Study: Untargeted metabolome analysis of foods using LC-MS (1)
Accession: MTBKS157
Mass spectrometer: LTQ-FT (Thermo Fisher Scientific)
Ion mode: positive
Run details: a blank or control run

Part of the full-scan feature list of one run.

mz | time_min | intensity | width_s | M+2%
613.858 | 53.52 | 6.9e3 | 30 | -
613.874 | 53.82 | 7.1e3 | 9 | -
613.856 | 54.23 | 7.1e3 | 47 | -
690.593 | 54.32 | 6.9e3 | 31 | -
690.582 | 54.69 | 7.0e3 | 28 | -
690.629 | 55.16 | 7.5e3 | 7 | -
613.894 | 55.16 | 7.2e3 | 10 | -
690.607 | 55.34 | 7.3e3 | 18 | -
324.207 | 55.37 | 1.2e4 | 62 | -
613.859 | 55.37 | 7.3e3 | 23 | -
613.866 | 55.57 | 6.9e3 | 9 | -
690.552 | 55.90 | 7.1e3 | 11 | -
613.853 | 56.37 | 7.1e3 | 12 | -
613.838 | 56.65 | 7.3e3 | 20 | -
690.562 | 56.80 | 7.1e3 | 20 | -
199.988 | 56.94 | 7.3e3 | 5 | -
324.207 | 57.14 | 1.2e4 | 79 | -
613.845 | 57.17 | 6.9e3 | 27 | -
324.207 | 59.77 | 1.3e4 | 97 | -
690.552 | 59.98 | 6.9e3 | 35 | -
690.561 | 60.24 | 7.2e3 | 16 | -
613.833 | 60.24 | 7.0e3 | 10 | -
690.540 | 60.44 | 7.6e3 | 15 | -
613.817 | 60.44 | 7.0e3 | 37 | -
690.548 | 60.63 | 7.2e3 | 29 | -
324.207 | 61.09 | 1.3e4 | 121 | -
690.562 | 62.04 | 6.9e3 | 36 | -
613.837 | 62.14 | 6.9e3 | 13 | -
613.826 | 62.24 | 7.4e3 | 40 | -
324.207 | 62.56 | 1.3e4 | 53 | -
244.191 | 62.66 | 1.1e4 | 21 | -
613.852 | 62.84 | 7.1e3 | 16 | -
690.567 | 63.32 | 6.9e3 | 14 | -
324.207 | 63.56 | 1.3e4 | 104 | -
690.581 | 64.14 | 7.2e3 | 16 | -
613.829 | 64.72 | 7.0e3 | 24 | -
613.838 | 64.75 | 6.9e3 | 21 | -
324.207 | 65.26 | 1.2e4 | 56 | -
690.577 | 65.32 | 7.3e3 | 10 | -
690.549 | 65.46 | 7.3e3 | 14 | -
613.827 | 65.46 | 7.0e3 | 14 | -
690.578 | 65.66 | 6.9e3 | 14 | -
690.588 | 65.69 | 7.1e3 | 16 | -
613.842 | 66.37 | 7.3e3 | 17 | -
378.248 | 67.02 | 7.9e3 | 534 | -
613.820 | 67.02 | 7.1e3 | 26 | -
690.537 | 67.02 | 7.0e3 | 20 | -
690.549 | 67.06 | 6.9e3 | 28 | -
324.207 | 67.12 | 1.3e4 | 93 | -
613.841 | 67.22 | 6.9e3 | 10 | -
690.585 | 67.42 | 7.1e3 | 14 | -
690.565 | 67.55 | 7.5e3 | 24 | -
690.583 | 67.65 | 6.9e3 | 15 | -
690.554 | 67.95 | 6.9e3 | 22 | -
613.811 | 68.28 | 7.0e3 | 24 | -
613.826 | 68.55 | 7.1e3 | 10 | -
690.539 | 68.65 | 6.9e3 | 10 | -
690.576 | 68.71 | 7.1e3 | 12 | -
613.845 | 69.01 | 6.9e3 | 31 | -
408.277 | 69.27 | 7.9e3 | 182 | -
690.566 | 69.27 | 7.1e3 | 41 | -
324.207 | 69.39 | 1.2e4 | 57 | -
690.572 | 70.18 | 7.9e3 | 13 | -
613.847 | 70.25 | 7.6e3 | 13 | -
324.207 | 70.28 | 1.2e4 | 33 | -
690.580 | 70.28 | 7.6e3 | 27 | -
228.196 | 70.44 | 7.2e3 | 30 | -
690.559 | 70.69 | 7.4e3 | 38 | -
324.207 | 70.85 | 1.2e4 | 26 | -
613.832 | 70.88 | 7.2e3 | 43 | -
690.583 | 71.00 | 8.3e3 | 17 | -
613.855 | 71.00 | 7.7e3 | 21 | -
341.250 | 71.06 | 6.9e3 | 28 | -
690.573 | 71.44 | 6.9e3 | 55 | -
364.269 | 71.60 | 1.0e4 | 137 | -
324.207 | 71.63 | 1.2e4 | 53 | -
249.206 | 71.92 | 1.7e4 | 19 | -
266.232 | 71.92 | 1.5e4 | 13 | -
249.206 | 71.98 | 1.6e4 | 9 | -
266.232 | 72.02 | 1.4e4 | 18 | -
690.581 | 72.02 | 7.2e3 | 8 | -
613.853 | 72.02 | 6.9e3 | 11 | -
249.206 | 72.08 | 1.7e4 | 11 | -
432.238 | 72.11 | 1.4e4 | 22 | -
404.206 | 72.14 | 1.6e5 | 20 | 2
409.162 | 72.14 | 1.7e4 | 22 | -
795.334 | 72.14 | 9.9e3 | 14 | -
690.561 | 72.14 | 7.6e3 | 17 | -
613.833 | 72.14 | 7.6e3 | 15 | -
790.378 | 72.17 | 9.1e4 | 14 | 11
387.180 | 72.17 | 7.8e4 | 18 | 3
418.222 | 72.17 | 4.7e4 | 22 | 4
343.266 | 72.23 | 6.9e3 | 7 | -
324.207 | 72.32 | 1.1e4 | 51 | -
613.850 | 72.32 | 7.4e3 | 7 | -
690.551 | 72.44 | 7.7e3 | 30 | -
408.277 | 72.47 | 8.0e3 | 138 | -
364.269 | 72.55 | 1.2e4 | 51 | -
346.258 | 72.61 | 9.1e3 | 105 | -
690.528 | 72.81 | 1.2e4 | 15 | -
789.169 | 72.81 | 9.8e3 | 12 | -
552.432 | 72.84 | 9.5e3 | 15 | -
413.232 | 72.87 | 7.7e3 | 16 | -
253.088 | 72.89 | 4.0e4 | 7 | -
253.079 | 72.95 | 3.7e4 | 14 | -
254.089 | 72.98 | 5.7e5 | 10 | -
613.844 | 72.98 | 4.0e4 | 11 | -
394.617 | 72.98 | 2.1e4 | 13 | -
539.596 | 72.98 | 1.0e4 | 24 | -
394.601 | 73.01 | 2.1e4 | 5 | -
460.366 | 73.01 | 1.8e4 | 13 | -
848.140 | 73.01 | 9.9e3 | 26 | -
777.716 | 73.04 | 2.4e4 | 10 | -
502.219 | 73.04 | 1.7e4 | 18 | -
505.140 | 73.04 | 1.7e4 | 13 | -
506.144 | 73.04 | 1.0e4 | 19 | -
776.718 | 73.07 | 1.1e5 | 16 | -
674.480 | 73.07 | 1.7e4 | 21 | -
359.725 | 73.07 | 8.0e3 | 12 | -
253.074 | 73.07 | 7.3e3 | 21 | -
857.166 | 73.07 | 7.1e3 | 14 | -
650.176 | 73.09 | 1.1e5 | 21 | -
519.209 | 73.09 | 7.5e4 | 21 | -
613.810 | 73.09 | 7.1e4 | 9 | -
517.716 | 73.09 | 6.6e4 | 23 | -
690.536 | 73.09 | 6.5e4 | 11 | -
562.070 | 73.09 | 6.5e4 | 23 | -
614.736 | 73.09 | 6.2e4 | 23 | -
843.093 | 73.09 | 6.2e4 | 23 | -
562.949 | 73.09 | 6.1e4 | 23 | -
750.200 | 73.09 | 5.9e4 | 21 | -
612.644 | 73.09 | 5.7e4 | 23 | -
747.087 | 73.09 | 5.4e4 | 23 | -
967.411 | 73.09 | 5.1e4 | 23 | -
677.016 | 73.09 | 5.1e4 | 23 | -
789.180 | 73.09 | 5.0e4 | 15 | -
563.830 | 73.09 | 4.9e4 | 21 | -
748.640 | 73.09 | 4.6e4 | 21 | -
673.219 | 73.09 | 4.3e4 | 21 | -
1124.107 | 73.09 | 4.2e4 | 23 | -
1120.609 | 73.09 | 4.1e4 | 23 | -
561.194 | 73.09 | 4.1e4 | 23 | -
560.321 | 73.09 | 4.1e4 | 23 | -
675.746 | 73.09 | 3.9e4 | 23 | -
610.567 | 73.09 | 3.8e4 | 23 | -
1127.627 | 73.09 | 3.5e4 | 21 | -
847.059 | 73.09 | 3.1e4 | 21 | -
481.133 | 73.09 | 3.0e4 | 23 | -
1122.355 | 73.09 | 3.0e4 | 23 | -
966.113 | 73.09 | 2.9e4 | 24 | -
671.963 | 73.09 | 2.9e4 | 19 | -
615.787 | 73.09 | 2.8e4 | 21 | -
424.949 | 73.09 | 2.8e4 | 10 | -
483.718 | 73.09 | 2.8e4 | 23 | -
613.688 | 73.09 | 2.8e4 | 23 | -
658.162 | 73.09 | 2.7e4 | 11 | -
846.064 | 73.09 | 2.6e4 | 24 | -
751.766 | 73.09 | 2.5e4 | 19 | -
1343.878 | 73.09 | 2.5e4 | 18 | -
1353.983 | 73.09 | 2.4e4 | 18 | -
562.509 | 73.09 | 2.4e4 | 23 | -
502.211 | 73.09 | 2.4e4 | 6 | -
479.850 | 73.09 | 2.4e4 | 13 | -
1348.911 | 73.09 | 2.3e4 | 17 | -
483.069 | 73.09 | 2.3e4 | 21 | -
613.794 | 73.09 | 2.2e4 | 11 | -
690.516 | 73.09 | 2.2e4 | 11 | -
560.757 | 73.09 | 2.2e4 | 21 | -
561.632 | 73.09 | 2.1e4 | 24 | -
482.099 | 73.09 | 2.1e4 | 24 | -
518.089 | 73.09 | 2.0e4 | 23 | -
520.335 | 73.09 | 2.0e4 | 19 | -
481.776 | 73.09 | 1.9e4 | 21 | -
840.143 | 73.09 | 1.9e4 | 21 | -
450.503 | 73.09 | 1.9e4 | 24 | -
559.451 | 73.09 | 1.8e4 | 24 | -
480.171 | 73.09 | 1.7e4 | 19 | -
424.942 | 73.09 | 1.7e4 | 9 | -
611.603 | 73.09 | 1.7e4 | 19 | -
749.419 | 73.09 | 1.6e4 | 21 | -
448.259 | 73.09 | 1.6e4 | 23 | -
841.124 | 73.09 | 1.5e4 | 19 | -
449.940 | 73.09 | 1.5e4 | 21 | -
368.290 | 73.09 | 1.5e4 | 6 | -
520.962 | 73.09 | 1.5e4 | 21 | -
1129.395 | 73.09 | 1.4e4 | 23 | -
449.378 | 73.09 | 1.4e4 | 21 | -
559.886 | 73.09 | 1.3e4 | 23 | -
480.811 | 73.09 | 1.3e4 | 21 | -
564.272 | 73.09 | 1.3e4 | 24 | -
564.714 | 73.09 | 1.3e4 | 21 | -
451.067 | 73.09 | 1.3e4 | 23 | -
520.084 | 73.09 | 1.2e4 | 23 | -
517.344 | 73.09 | 1.2e4 | 15 | -
558.583 | 73.09 | 1.1e4 | 18 | -
368.296 | 73.09 | 1.1e4 | 18 | -
524.134 | 73.09 | 1.1e4 | 21 | -
516.726 | 73.09 | 1.1e4 | 23 | -
253.077 | 73.09 | 1.0e4 | 36 | -
527.145 | 73.09 | 9.0e3 | 23 | -
